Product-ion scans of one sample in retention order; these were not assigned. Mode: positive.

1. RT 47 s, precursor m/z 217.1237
mz  int %
197.0199  83
191.0656  70
187.9229  73
173.1285  100
145.0770  77
138.1033  87
136.0781  80
105.0348  87
99.0451  83
94.0368  77

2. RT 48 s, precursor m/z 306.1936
mz  int %
288.1559  32
270.1526  12
229.1169  13
220.1318  13
219.1330  87
175.0713  51
147.0758  100
132.1012  34
129.0657  12
102.0541  16

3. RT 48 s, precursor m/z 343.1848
mz  int %
340.6886  4
229.9904  4
191.1858  5
164.0795  11
163.0750  100
115.0884  4
114.9711  4
106.0354  6
105.0330  34
95.9513  5

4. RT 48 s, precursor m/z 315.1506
mz  int %
302.0631  6
237.0877  6
223.0395  6
183.1082  6
150.0645  10
149.0589  100
141.0960  7
107.0932  6
106.0403  6
105.0338  33

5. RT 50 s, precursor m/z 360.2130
mz  int %
164.0795  16
163.0751  100
106.0374  6
105.0335  23

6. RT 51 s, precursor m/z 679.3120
mz  int %
604.9603  6
518.9800  4
495.0976  5
489.5744  5
367.1487  4
366.1371  31
365.1360  100
339.1049  6
338.1065  27
337.1049  58

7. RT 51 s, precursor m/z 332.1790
mz  int %
274.1425  4
244.0753  4
219.1313  5
215.1353  4
205.0840  4
195.0176  4
150.0639  16
149.0594  100
106.0372  7
105.0335  38

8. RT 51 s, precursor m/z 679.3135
mz  int %
383.1651  5
367.1370  7
367.0854  4
366.1403  22
365.1349  100
339.1076  7
338.1057  8
337.1054  37
320.8537  8
213.1191  5

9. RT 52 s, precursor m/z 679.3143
mz  int %
546.4605  4
506.5949  5
367.1442  5
366.1402  15
365.1352  100
363.0929  4
344.9218  4
338.1062  13
337.1068  51
294.0314  4

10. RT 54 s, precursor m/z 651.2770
mz  int %
580.0000  7
536.1821  8
491.5780  7
422.0289  7
339.1106  11
338.1055  16
337.1033  100
202.1194  7
183.9647  7
163.0723  7

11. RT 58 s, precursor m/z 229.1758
mz  int %
227.0888  26
188.1182  25
183.1476  26
169.0863  27
163.9412  22
151.0726  24
149.0592  100
127.1115  27
115.0856  71
105.0329  36

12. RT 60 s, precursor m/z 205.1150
mz  int %
189.0745  19
188.0713  100
159.0906  5
146.0589  31
144.0795  9
142.0612  7
132.0787  5
119.0675  6
118.0649  8
115.0535  6

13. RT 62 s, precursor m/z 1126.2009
mz  int %
923.0245  13
922.0074  35
790.9929  7
789.9836  8
512.0016  9
206.0996  17
205.0964  100
188.0683  59
146.0674  8
132.0817  9

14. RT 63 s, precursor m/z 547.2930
mz  int %
337.1036  28
206.1007  21
205.0964  100
189.0735  12
188.0716  86
170.0578  8
159.0927  7
146.0597  50
144.0798  16
118.0635  18

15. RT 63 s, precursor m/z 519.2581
mz  int %
414.0941  5
206.1002  11
205.0969  100
189.0722  8
188.0705  61
159.0920  7
146.0595  30
144.0789  12
118.0639  6
105.0334  7

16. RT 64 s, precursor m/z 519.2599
mz  int %
337.1026  13
206.0959  13
205.0970  100
188.0707  69
170.0597  8
159.0920  10
147.0625  8
146.0596  50
144.0805  15
132.0800  10

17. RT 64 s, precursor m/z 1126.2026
mz  int %
923.0136  15
922.0099  29
519.0981  9
206.0984  16
205.0975  100
189.0735  19
188.0710  80
146.0591  10
144.0797  14
130.0468  9

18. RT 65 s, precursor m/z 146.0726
mz  int %
144.0817  100
143.0716  18
129.0512  11
128.0143  8
119.0669  8
118.0642  71
117.0574  24
113.0586  8
111.0474  14
101.0609  12

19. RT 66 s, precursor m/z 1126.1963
mz  int %
923.0264  8
922.0101  32
206.1010  12
205.0967  100
189.0741  8
188.0698  58
146.0605  10
144.0782  4
132.0774  3
93.9386  4

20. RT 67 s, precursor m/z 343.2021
mz  int %
329.1874  5
306.0012  5
297.9720  5
164.0766  17
163.0765  100
135.0480  5
107.0438  5
106.0587  5
106.0342  7
105.0324  66

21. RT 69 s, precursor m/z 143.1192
mz  int %
141.0573  64
131.0510  71
128.0638  60
125.0925  73
118.0637  100
117.0569  100
115.0527  96
109.0381  60
103.9968  53
99.9714  49

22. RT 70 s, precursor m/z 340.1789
mz  int %
338.1053  23
279.1395  7
205.0947  11
198.0923  7
189.0735  11
188.0723  28
163.0755  100
160.9948  6
146.0577  11
105.0340  34

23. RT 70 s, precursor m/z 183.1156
mz  int %
181.0767  35
181.0506  36
167.0340  38
164.0565  38
159.9688  36
145.9332  36
141.9581  86
137.0609  35
115.0351  35
97.9697  100

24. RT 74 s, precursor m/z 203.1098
mz  int %
189.0735  5
188.0709  100
159.0907  7
146.0601  28
144.0781  9
143.0724  8
130.0648  7
118.0650  20
117.0567  11
115.0530  11

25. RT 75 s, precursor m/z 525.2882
mz  int %
381.0553  7
367.1378  10
366.1355  27
365.1388  100
339.1127  6
297.0531  6
281.0227  8
279.1029  7
187.0356  6
171.1655  10

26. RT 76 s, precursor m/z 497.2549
mz  int %
481.2959  6
480.2714  7
480.1233  7
365.1333  15
338.1050  24
337.1039  100
330.1333  7
324.8910  7
273.0149  8
236.9991  8

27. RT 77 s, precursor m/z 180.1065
mz  int %
171.0869  28
171.0536  24
159.9696  71
144.0278  25
143.1031  100
141.9563  42
124.0460  25
118.0507  23
109.0360  25
96.0546  24

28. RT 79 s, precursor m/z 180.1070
mz  int %
173.0643  65
165.0588  43
161.0603  51
159.9694  100
147.0450  43
143.1058  57
121.1009  45
118.0399  43
116.9731  53
111.0109  49

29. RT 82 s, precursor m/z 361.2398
mz  int %
359.1730  5
249.0924  5
233.0731  5
205.0585  5
199.0603  6
165.0859  6
164.0796  30
163.0753  100
123.1529  5
105.0341  47

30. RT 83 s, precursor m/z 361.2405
mz  int %
285.0800  5
282.0869  4
205.0899  4
195.0789  4
183.1030  6
164.0779  16
163.0757  100
119.0839  4
106.0388  10
105.0331  28

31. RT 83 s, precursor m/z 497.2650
mz  int %
482.8630  6
408.1522  7
365.1317  6
356.0545  8
339.1122  13
338.1082  27
337.1041  100
293.0982  7
277.7062  8
143.1058  6

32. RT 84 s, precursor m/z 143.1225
mz  int %
141.1157  6
130.0582  6
129.0511  6
127.0493  8
126.0988  8
125.0956  100
118.0456  10
107.0851  48
98.0681  9
97.0987  7

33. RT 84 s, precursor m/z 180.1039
mz  int %
171.0969  42
170.0773  44
165.0880  94
163.1131  50
150.0156  44
143.1047  100
141.9574  96
129.0263  46
125.0977  46
97.9685  44

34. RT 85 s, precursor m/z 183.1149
mz  int %
181.0841  79
176.0508  22
165.0898  100
163.0165  32
160.0726  22
159.9687  50
155.0738  19
143.9604  19
141.9608  64
97.9695  55

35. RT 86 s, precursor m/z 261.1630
mz  int %
245.0938  33
244.1169  59
217.0734  28
213.0844  53
207.1163  29
198.1098  82
180.0892  60
159.0903  35
142.0493  41
132.1022  100

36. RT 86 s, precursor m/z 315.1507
mz  int %
313.0949  5
294.1234  4
251.9749  5
232.0967  5
207.0190  4
150.0636  18
149.0592  100
106.0341  7
105.0331  29
101.0576  6

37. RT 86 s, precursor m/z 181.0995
mz  int %
165.0893  80
155.0639  100
144.0611  61
139.0957  45
131.9765  55
131.0585  61
123.0426  52
113.9650  52
97.9697  75
91.0304  57

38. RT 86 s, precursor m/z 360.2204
mz  int %
279.2090  4
260.1649  4
230.1109  12
199.0604  7
197.0693  4
164.0788  13
163.0747  100
155.0679  4
153.0233  4
105.0338  36

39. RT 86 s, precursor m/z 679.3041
mz  int %
532.2303  5
516.7812  5
367.1386  7
366.1397  20
365.1354  100
347.1556  6
339.1104  7
338.1071  10
337.1053  52
118.0873  5

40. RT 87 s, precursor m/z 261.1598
mz  int %
244.1181  46
243.1382  16
221.0752  16
198.1132  33
180.0994  13
142.0635  20
132.1017  100
130.0504  26
116.0566  12
102.0543  12

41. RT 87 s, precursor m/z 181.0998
mz  int %
178.0641  55
171.0846  51
165.0919  61
159.9640  47
153.0675  53
141.9585  55
133.1050  57
118.0463  53
110.0326  45
97.9672  100

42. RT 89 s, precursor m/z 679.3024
mz  int %
456.5295  6
367.1371  6
366.1387  26
365.1359  100
338.1055  25
337.1046  44
324.0885  5
271.9383  6
214.0519  5
125.1044  5

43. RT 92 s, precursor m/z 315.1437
mz  int %
233.0874  6
231.0226  5
181.1094  5
168.9227  6
151.0620  10
150.0639  12
149.0595  100
120.0877  6
106.0356  5
105.0338  38

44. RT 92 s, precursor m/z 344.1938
mz  int %
275.0486  5
231.1723  5
183.1088  4
164.0779  16
163.0750  100
107.0499  4
106.0371  12
105.0338  32
104.8765  4
77.9850  4

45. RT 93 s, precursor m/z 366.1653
mz  int %
364.0984  73
322.0623  100
321.0782  77
311.1350  90
295.9915  87
265.1550  97
245.0827  73
209.0579  73
207.0604  77
198.0697  73

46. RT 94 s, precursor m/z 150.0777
mz  int %
147.0450  31
137.0376  35
135.0434  30
134.0057  32
132.0291  28
132.0027  45
109.0523  28
108.0314  28
106.0380  25
105.0338  100

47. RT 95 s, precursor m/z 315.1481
mz  int %
237.1887  4
222.0578  4
186.0823  5
165.1609  4
150.0622  27
149.0593  100
148.1101  4
133.1027  5
108.0768  4
105.0330  38

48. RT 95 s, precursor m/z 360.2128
mz  int %
348.1863  4
344.1570  4
343.1522  14
273.0410  4
164.0804  13
163.0755  100
140.0447  4
123.0559  4
106.0362  5
105.0332  22

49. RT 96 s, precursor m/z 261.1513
mz  int %
244.1175  59
243.0639  47
228.0606  47
215.0771  51
206.9676  51
195.0427  49
166.0861  72
150.1008  51
132.1011  100
130.0493  47

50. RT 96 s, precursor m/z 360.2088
mz  int %
358.1440  4
343.2476  5
343.1543  8
319.1717  7
299.2019  5
262.9679  4
211.1328  5
164.0750  14
163.0752  100
105.0336  43

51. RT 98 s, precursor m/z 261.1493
mz  int %
259.1195  71
244.1126  63
234.0362  66
216.9179  71
214.1392  63
199.0363  63
162.0837  68
133.1041  66
132.1026  100
125.1022  71

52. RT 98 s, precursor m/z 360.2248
mz  int %
344.1547  5
343.1573  21
281.1591  6
199.0621  5
192.0196  4
165.0812  4
164.0793  7
163.0751  100
156.0807  5
105.0326  29

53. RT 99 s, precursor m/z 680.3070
mz  int %
615.0320  4
495.2662  4
409.1048  4
367.1410  6
366.1384  27
365.1353  100
338.1080  14
337.1036  57
328.3187  4
298.0819  4

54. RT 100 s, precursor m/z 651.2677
mz  int %
647.7821  10
619.4875  6
431.0793  5
366.1341  6
338.1073  13
337.1048  100
197.0555  5
178.0536  5
170.0825  6
129.1009  6

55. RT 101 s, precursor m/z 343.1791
mz  int %
341.2650  6
181.0833  9
165.0766  5
164.0790  23
163.0751  100
136.0744  6
131.0645  5
129.1031  5
106.0315  5
105.0330  80

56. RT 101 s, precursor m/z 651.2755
mz  int %
647.9488  8
489.1304  6
480.2406  7
410.8355  6
365.1390  9
339.1183  12
338.1058  21
337.1049  100
332.2244  6
186.0199  7

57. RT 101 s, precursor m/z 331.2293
mz  int %
315.1203  14
301.1205  4
227.1719  6
201.0102  4
150.0621  10
149.0594  100
132.1022  5
121.1052  4
112.0901  4
105.0330  16

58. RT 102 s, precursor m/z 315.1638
mz  int %
256.1771  6
254.1699  6
223.0750  6
219.0284  5
165.0459  5
158.0941  4
150.0630  14
149.0593  100
143.0724  6
105.0331  41

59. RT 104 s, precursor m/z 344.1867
mz  int %
337.3754  4
328.2212  3
251.1203  3
221.1195  8
164.0795  12
163.0756  100
106.0389  4
105.0330  28

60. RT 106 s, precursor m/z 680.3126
mz  int %
677.8052  6
504.6772  5
367.1386  8
366.1386  27
365.1363  100
339.1096  8
338.1054  14
337.1046  67
238.9742  10
198.1258  9

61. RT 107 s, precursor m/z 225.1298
mz  int %
223.0972  100
209.1594  36
207.1383  29
207.0585  31
186.9557  40
184.9856  22
149.0568  41
133.1060  22
113.0606  30
100.1134  26

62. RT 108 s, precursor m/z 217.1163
mz  int %
186.9295  5
171.0945  5
165.0614  8
152.0485  7
145.0835  10
144.0808  100
143.0740  12
130.0648  5
104.0536  5
93.0446  7

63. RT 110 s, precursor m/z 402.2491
mz  int %
399.2954  9
385.6521  9
265.1584  11
237.1331  100
224.0352  8
209.1385  47
194.0138  8
166.0871  9
164.1176  13
110.0689  15

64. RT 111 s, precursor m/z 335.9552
mz  int %
334.1123  100
331.6719  45
280.1279  44
156.0459  45
154.0949  46
150.0630  54
149.0600  92
136.0753  61
129.1008  58
110.0712  58

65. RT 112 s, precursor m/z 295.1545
mz  int %
278.1006  40
257.2560  9
249.1591  10
232.0970  20
166.0868  100
136.0746  54
132.1061  19
130.0513  12
121.0829  10
120.0792  79

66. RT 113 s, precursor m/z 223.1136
mz  int %
221.0807  51
212.1347  49
208.0386  51
171.1247  57
166.0564  61
141.9603  69
138.0402  57
126.0378  51
120.0768  76
105.0328  100

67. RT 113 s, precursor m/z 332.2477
mz  int %
228.1757  7
227.1779  24
219.1340  15
205.0925  6
199.1793  32
150.0649  18
149.0589  100
147.0087  7
106.0383  11
105.0342  21

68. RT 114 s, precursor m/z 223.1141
mz  int %
207.0999  100
205.1581  53
205.0843  61
194.0692  53
192.1133  45
180.0060  45
149.0615  51
123.0823  51
116.0682  51
110.0683  47

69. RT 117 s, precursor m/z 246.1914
mz  int %
222.1081  19
219.0725  18
218.0408  23
192.0306  32
187.0959  100
185.0775  24
183.0652  18
137.0772  18
119.0876  19
109.1003  18

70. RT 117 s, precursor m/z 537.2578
mz  int %
422.6869  10
365.1449  12
365.1184  12
339.1051  14
338.1069  40
337.1048  100
303.0833  12
291.0806  10
225.1092  18
195.0843  12

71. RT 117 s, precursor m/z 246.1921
mz  int %
189.1011  9
188.0964  18
187.0951  100
147.0473  6
135.0895  6
129.0985  6
121.0723  6
120.0790  6
109.0401  6
103.0762  6

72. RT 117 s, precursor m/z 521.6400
mz  int %
519.2474  53
515.9147  100
515.5886  67
472.2311  42
450.7186  70
378.6919  56
337.1023  43
193.0837  36
184.1023  36
184.0720  36

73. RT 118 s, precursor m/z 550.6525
mz  int %
544.6013  100
522.7416  56
494.7308  50
494.2287  70
485.2225  55
462.2649  51
422.7130  57
404.2032  63
337.1058  53
202.0852  57

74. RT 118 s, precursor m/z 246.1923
mz  int %
229.1137  7
228.1127  4
224.9825  5
216.0841  4
188.0994  30
187.0966  100
169.0907  4
144.0991  7
135.0780  4
96.0038  4

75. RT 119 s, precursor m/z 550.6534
mz  int %
545.2591  100
544.9259  71
494.7482  65
486.5745  62
422.2085  59
349.1936  65
338.1089  56
337.1084  88
173.1243  52
139.0388  65

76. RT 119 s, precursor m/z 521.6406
mz  int %
519.2852  77
515.5906  89
494.2217  65
451.2262  59
422.2107  79
337.0996  68
311.0981  77
262.1490  100
245.1237  65
227.1187  64

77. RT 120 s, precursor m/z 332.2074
mz  int %
329.1908  8
326.1736  12
316.1273  10
315.1190  16
313.0867  11
150.0651  9
149.0601  100
132.1006  9
120.0802  39
105.0331  24

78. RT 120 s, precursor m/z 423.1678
mz  int %
292.0932  40
291.0879  100
225.1086  25
224.1005  15
223.0926  49
165.0554  14
147.0545  12
139.0381  83
123.0447  28
110.0722  13

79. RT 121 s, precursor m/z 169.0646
mz  int %
159.0404  5
151.0703  5
142.0570  7
141.0545  100
138.0437  5
126.0304  19
121.9753  6
111.0088  11
109.0640  12
109.0283  26

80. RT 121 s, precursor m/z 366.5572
mz  int %
361.1903  57
335.6976  62
324.8619  57
243.0989  60
241.1673  55
238.9986  55
223.1106  66
152.0729  57
129.0986  92
110.0745  100

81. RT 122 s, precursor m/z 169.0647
mz  int %
167.0753  8
151.0373  11
142.0578  10
141.0543  100
126.0318  16
125.0591  11
111.0074  23
110.0349  8
109.0636  10
109.0276  26

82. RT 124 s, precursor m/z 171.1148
mz  int %
169.0487  94
150.0164  17
142.0578  36
141.0557  100
127.1123  15
126.0632  15
125.0581  27
111.0432  19
111.0075  36
109.0301  16

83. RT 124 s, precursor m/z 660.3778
mz  int %
382.1454  95
337.1071  61
314.1800  94
311.1455  63
297.1653  61
286.1121  100
268.1022  66
241.0923  60
229.0920  60
110.0722  71

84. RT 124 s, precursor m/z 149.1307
mz  int %
132.0049  28
129.1030  28
126.0401  24
118.0269  34
114.9669  24
112.0796  29
105.0337  100
88.0113  28

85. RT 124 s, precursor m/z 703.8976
mz  int %
692.3077  7
663.3417  10
606.3314  11
582.2460  6
366.1420  14
365.1360  100
360.1779  9
355.1304  6
261.0883  6
143.1176  6

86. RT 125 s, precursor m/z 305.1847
mz  int %
270.1740  8
182.0698  8
181.0693  8
160.0777  7
153.0676  9
149.0612  13
138.0621  17
137.0607  100
123.0409  7
122.0359  21

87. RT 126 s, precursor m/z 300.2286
mz  int %
284.1784  9
283.1741  100
257.2453  11
239.1493  6
195.1229  10
177.1121  21
137.0589  54
133.0854  50
122.0341  7
94.0413  6

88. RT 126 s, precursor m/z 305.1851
mz  int %
241.0874  6
179.0597  4
153.0665  4
152.0629  5
138.0602  13
137.0603  100
122.0359  9
94.0416  8

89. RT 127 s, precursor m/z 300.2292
mz  int %
284.1776  18
283.1764  100
241.0821  5
239.1477  10
221.1385  9
177.1128  24
137.0595  58
133.0864  59
122.0354  6
94.0416  7

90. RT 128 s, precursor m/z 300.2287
mz  int %
284.1778  13
283.1751  96
273.1120  12
239.1465  11
195.1223  11
177.1103  35
137.0600  100
133.0875  53
122.0357  13
94.0409  15

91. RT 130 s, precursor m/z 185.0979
mz  int %
183.1013  4
170.0574  13
155.0311  4
154.0614  44
153.0550  100
125.0590  31
111.0428  5
110.0341  8
97.9675  4
95.0108  4

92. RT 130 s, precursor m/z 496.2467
mz  int %
432.1323  7
348.1359  9
347.1349  14
241.0748  7
185.0815  100
171.0535  8
170.0578  11
154.0618  15
153.0522  29
139.0379  8

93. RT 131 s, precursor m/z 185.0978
mz  int %
171.0595  6
170.0585  10
155.0660  7
154.0617  39
153.0540  100
142.0611  3
139.0405  5
125.0592  20
111.0435  3
95.0128  4

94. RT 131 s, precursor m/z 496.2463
mz  int %
347.1323  15
337.0996  10
281.1064  13
186.0846  23
185.0804  100
170.0584  27
155.0804  10
154.0641  16
153.0559  20
125.0584  15

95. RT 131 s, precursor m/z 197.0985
mz  int %
195.1064  10
181.0847  19
179.0685  28
151.0748  22
151.0394  100
137.1330  10
135.0792  10
125.0585  36
115.0588  9
108.0205  25

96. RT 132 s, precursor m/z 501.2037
mz  int %
499.2824  100
471.8725  60
439.2034  62
403.6575  60
378.1225  58
337.1125  64
317.0827  69
285.1536  64
281.1390  69
150.0959  69

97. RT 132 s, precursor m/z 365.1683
mz  int %
243.0934  33
233.1673  20
204.0574  24
197.1641  19
183.1216  20
167.0677  100
151.0351  34
150.0666  19
137.0571  24
120.0800  36

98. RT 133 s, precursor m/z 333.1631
mz  int %
205.1001  18
188.0692  26
167.0689  100
150.0635  22
149.0606  88
138.0629  23
137.0582  52
123.0445  24
122.0340  21
105.0323  29

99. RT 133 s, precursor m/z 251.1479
mz  int %
211.0937  100
206.0788  74
190.9575  79
189.1431  82
175.1076  79
168.0736  82
150.9838  76
131.9102  74
125.0590  71
121.0373  71

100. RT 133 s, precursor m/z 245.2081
mz  int %
243.1322  25
211.1307  21
198.1313  23
197.1278  100
193.1203  18
167.1059  20
153.0903  26
132.1022  49
129.0668  43
95.0497  39

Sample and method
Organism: Homo sapiens
Acquired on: maXis
Material: skin swab
Dataset: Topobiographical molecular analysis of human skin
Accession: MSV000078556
